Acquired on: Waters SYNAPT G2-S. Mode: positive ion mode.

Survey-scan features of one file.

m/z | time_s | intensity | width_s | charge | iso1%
263.127 | 179 | 7.3e2 | 73 | - | -
325.161 | 179 | 6.4e2 | 28 | - | -
236.097 | 179 | 5.3e2 | 40 | - | -
333.127 | 179 | 4.3e2 | 37 | - | -
463.118 | 187 | 1.7e3 | 20 | - | -
125.096 | 187 | 1.1e3 | 21 | - | -
235.132 | 187 | 8.1e2 | 65 | - | -
229.084 | 187 | 8.0e2 | 65 | - | -
313.105 | 187 | 7.1e2 | 28 | - | -
116.974 | 187 | 3.7e2 | 49 | - | -
316.212 | 192 | 1.7e3 | 20 | - | -
469.167 | 192 | 1.6e3 | 21 | - | -
189.054 | 192 | 6.9e2 | 16 | - | -
201.093 | 192 | 4.3e2 | 45 | - | -
172.976 | 196 | 1.4e3 | 28 | - | -
286.108 | 196 | 1.4e3 | 25 | - | -
285.113 | 196 | 1.3e3 | 25 | - | -
241.105 | 196 | 1.2e3 | 25 | - | -
247.132 | 196 | 1.1e3 | 40 | - | -
429.112 | 196 | 6.6e2 | 33 | - | -
109.101 | 196 | 4.8e2 | 48 | - | -
116.951 | 196 | 4.5e2 | 96 | - | -
123.081 | 200 | 1.7e3 | 28 | - | -
119.049 | 200 | 1.5e3 | 25 | - | -
195.101 | 200 | 1.5e3 | 15 | - | -
252.123 | 200 | 1.5e3 | 36 | - | -
217.085 | 200 | 1.2e3 | 68 | - | -
223.060 | 200 | 7.0e2 | 33 | - | -
348.162 | 200 | 5.6e2 | 20 | - | -
475.120 | 200 | 4.4e2 | 20 | - | -
152.062 | 200 | 3.6e2 | 28 | - | -
317.137 | 200 | 3.6e2 | 45 | - | -
195.065 | 204 | 1.8e3 | 12 | - | -
295.094 | 204 | 1.2e3 | 36 | - | -
132.080 | 204 | 1.2e3 | 12 | - | -
405.115 | 204 | 8.9e2 | 60 | - | -
232.099 | 204 | 8.9e2 | 25 | - | -
155.106 | 204 | 5.8e2 | 20 | - | -
149.023 | 204 | 5.0e2 | 33 | - | -
173.132 | 204 | 4.5e2 | 56 | - | -
297.165 | 207 | 6.6e2 | 36 | - | -
261.076 | 207 | 5.8e2 | 51 | - | -
337.160 | 207 | 5.3e2 | 40 | - | -
193.049 | 207 | 3.3e2 | 48 | - | -
429.239 | 207 | 3.1e2 | 60 | - | -
203.108 | 212 | 1.5e3 | 25 | - | -
250.109 | 212 | 1.3e3 | 28 | - | -
225.043 | 212 | 1.0e3 | 21 | - | -
243.119 | 212 | 9.9e2 | 12 | - | -
311.095 | 212 | 9.4e2 | 25 | - | -
423.122 | 212 | 6.5e2 | 32 | - | -
305.185 | 212 | 6.5e2 | 35 | - | -
211.131 | 212 | 6.2e2 | 41 | - | -
273.090 | 212 | 3.9e2 | 53 | - | -
271.202 | 216 | 1.1e3 | 28 | - | -
371.167 | 216 | 1.0e3 | 20 | - | -
164.070 | 216 | 8.9e2 | 23 | - | -
455.190 | 216 | 5.5e2 | 56 | - | -
139.074 | 216 | 3.5e2 | 28 | - | -
300.123 | 216 | 2.9e2 | 25 | - | -
196.911 | 216 | 2.6e2 | 48 | - | -
231.062 | 220 | 1.7e3 | 16 | - | -
261.113 | 220 | 1.4e3 | 20 | - | -
448.253 | 220 | 1.4e3 | 21 | - | -
369.115 | 220 | 7.8e2 | 16 | - | -
225.123 | 220 | 7.4e2 | 81 | - | -
110.009 | 220 | 4.2e2 | 71 | - | -
209.941 | 220 | 3.5e2 | 48 | - | -
450.174 | 224 | 1.4e3 | 20 | - | -
255.119 | 224 | 1.1e3 | 15 | - | -
259.096 | 224 | 8.0e2 | 44 | - | -
124.955 | 224 | 4.8e2 | 33 | - | -
119.049 | 229 | 1.4e3 | 23 | - | -
267.155 | 229 | 3.8e2 | 23 | - | -
497.124 | 232 | 2.0e3 | 23 | - | -
149.096 | 232 | 1.8e3 | 16 | - | -
231.100 | 232 | 1.8e3 | 16 | - | -
189.091 | 232 | 1.6e3 | 36 | - | -
153.054 | 232 | 1.3e3 | 12 | - | -
221.116 | 232 | 1.2e3 | 16 | - | -
203.107 | 232 | 1.1e3 | 28 | - | -
401.141 | 232 | 1.0e3 | 33 | - | -
485.152 | 232 | 8.3e2 | 25 | - | -
136.931 | 232 | 7.4e2 | 148 | - | -
500.120 | 232 | 3.6e2 | 23 | - | -
141.018 | 232 | 3.3e2 | 36 | - | -
115.040 | 232 | 3.1e2 | 60 | - | -
383.130 | 235 | 1.7e3 | 23 | - | -
279.122 | 235 | 1.3e3 | 23 | - | -
271.150 | 235 | 9.7e2 | 25 | - | -
205.123 | 235 | 7.3e2 | 28 | - | -
387.164 | 235 | 5.8e2 | 23 | - | -
215.127 | 235 | 5.2e2 | 23 | - | -
235.092 | 235 | 4.6e2 | 68 | - | -
271.093 | 235 | 3.6e2 | 68 | - | -
195.138 | 235 | 3.2e2 | 36 | - | -
215.107 | 240 | 1.7e3 | 16 | - | -
443.153 | 240 | 1.6e3 | 25 | - | -
405.116 | 240 | 1.1e3 | 12 | - | -
277.142 | 240 | 9.8e2 | 44 | - | -
379.098 | 240 | 8.4e2 | 20 | - | -
273.113 | 240 | 6.0e2 | 28 | - | -
410.145 | 240 | 5.6e2 | 63 | - | -
109.065 | 240 | 5.4e2 | 33 | - | -
289.106 | 240 | 4.7e2 | 33 | - | -
252.128 | 240 | 4.5e2 | 31 | - | -
421.108 | 244 | 1.5e3 | 25 | - | -
153.068 | 244 | 6.4e2 | 28 | - | -
215.069 | 244 | 6.1e2 | 36 | - | -
178.123 | 244 | 2.4e2 | 28 | - | -
354.227 | 248 | 1.9e3 | 23 | - | -
199.180 | 248 | 1.1e3 | 28 | - | -
144.992 | 248 | 7.1e2 | 100 | - | -
175.112 | 248 | 5.6e2 | 69 | - | -
184.884 | 248 | 2.5e2 | 31 | - | -
125.986 | 252 | 1.1e3 | 245 | - | -
158.961 | 252 | 1.0e3 | 180 | - | -
326.195 | 257 | 1.8e3 | 20 | - | -
399.160 | 257 | 1.6e3 | 20 | - | -
473.196 | 257 | 1.4e3 | 61 | - | -
169.086 | 257 | 9.6e2 | 20 | - | -
261.110 | 257 | 9.3e2 | 36 | - | -
287.088 | 257 | 9.2e2 | 41 | - | -
171.100 | 257 | 7.5e2 | 63 | - | -
523.249 | 257 | 6.3e2 | 20 | - | -
219.138 | 257 | 4.7e2 | 64 | - | -
451.191 | 260 | 1.9e3 | 20 | - | -
423.125 | 260 | 1.5e3 | 16 | - | -
431.131 | 260 | 1.2e3 | 23 | - | -
219.062 | 260 | 1.2e3 | 25 | - | -
193.132 | 260 | 1.1e3 | 12 | - | -
182.058 | 260 | 9.8e2 | 28 | - | -
301.076 | 260 | 6.4e2 | 28 | - | -
177.088 | 260 | 2.1e2 | 36 | - | -
397.144 | 263 | 2.1e3 | 15 | - | -
221.154 | 263 | 7.7e2 | 48 | - | -
267.120 | 268 | 1.8e3 | 23 | - | -
149.096 | 268 | 1.8e3 | 23 | - | -
245.153 | 268 | 1.4e3 | 28 | - | -
205.086 | 268 | 1.2e3 | 20 | - | -
138.055 | 268 | 1.0e3 | 15 | - | -
413.140 | 268 | 8.3e2 | 33 | - | -
117.070 | 268 | 5.9e2 | 53 | - | -
199.148 | 272 | 1.2e3 | 28 | - | -
159.117 | 272 | 1.0e3 | 53 | - | -
229.155 | 272 | 9.7e2 | 25 | - | -
167.086 | 272 | 3.7e2 | 33 | - | -
332.093 | 272 | 3.2e2 | 87 | - | -
467.183 | 272 | 2.3e2 | 53 | - | -
313.102 | 272 | 2.1e2 | 28 | - | -
177.127 | 276 | 2.1e3 | 20 | - | -
193.121 | 276 | 1.9e3 | 16 | - | -
301.161 | 276 | 1.6e3 | 25 | - | -
275.126 | 276 | 1.6e3 | 21 | - | -
229.085 | 276 | 1.6e3 | 16 | - | -
247.133 | 276 | 1.1e3 | 20 | - | -
101.940 | 276 | 4.5e2 | 120 | - | -
249.149 | 276 | 3.0e2 | 28 | - | -
261.130 | 276 | 2.7e2 | 61 | - | -
221.077 | 280 | 1.9e3 | 16 | - | -
449.140 | 280 | 1.8e3 | 21 | - | -
199.021 | 280 | 1.5e3 | 28 | - | -
409.182 | 280 | 1.3e3 | 16 | - | -
147.117 | 280 | 1.2e3 | 20 | - | -
112.956 | 280 | 8.5e2 | 185 | - | -
435.125 | 280 | 5.8e2 | 25 | - | -
235.169 | 280 | 5.5e2 | 35 | - | -
193.917 | 280 | 3.8e2 | 87 | - | -
387.155 | 280 | 3.1e2 | 49 | - | -
317.211 | 285 | 1.3e3 | 28 | - | -
236.938 | 285 | 9.5e2 | 197 | - | -
191.071 | 285 | 9.0e2 | 15 | - | -
114.971 | 285 | 7.9e2 | 189 | - | -
148.112 | 285 | 5.9e2 | 23 | - | -
145.930 | 285 | 4.8e2 | 41 | - | -
189.126 | 285 | 3.3e2 | 36 | - | -
277.107 | 285 | 2.6e2 | 43 | - | -
229.122 | 288 | 2.1e3 | 16 | - | -
253.194 | 288 | 1.8e3 | 20 | - | -
293.140 | 288 | 1.7e3 | 20 | - | -
183.116 | 288 | 1.6e3 | 28 | - | -
211.147 | 288 | 1.6e3 | 20 | - | -
159.956 | 288 | 1.0e3 | 217 | - | -
157.101 | 288 | 8.3e2 | 40 | - | -
155.085 | 288 | 7.8e2 | 48 | - | -
387.163 | 288 | 6.5e2 | 36 | - | -
237.934 | 288 | 5.6e2 | 175 | - | -
131.950 | 288 | 4.9e2 | 132 | - | -
205.123 | 288 | 4.2e2 | 31 | - | -
195.119 | 288 | 2.6e2 | 31 | - | -
173.982 | 288 | 2.3e2 | 64 | - | -
179.070 | 288 | 2.2e2 | 36 | - | -
160.963 | 288 | 2.0e2 | 56 | - | -
245.894 | 292 | 8.0e2 | 59 | - | -
231.136 | 292 | 4.0e2 | 41 | - | -
389.813 | 292 | 3.4e2 | 20 | - | -
545.285 | 292 | 3.3e2 | 20 | - | -
225.109 | 292 | 2.8e2 | 39 | - | -
190.933 | 296 | 1.6e3 | 188 | - | -
229.085 | 296 | 1.4e3 | 20 | - | -
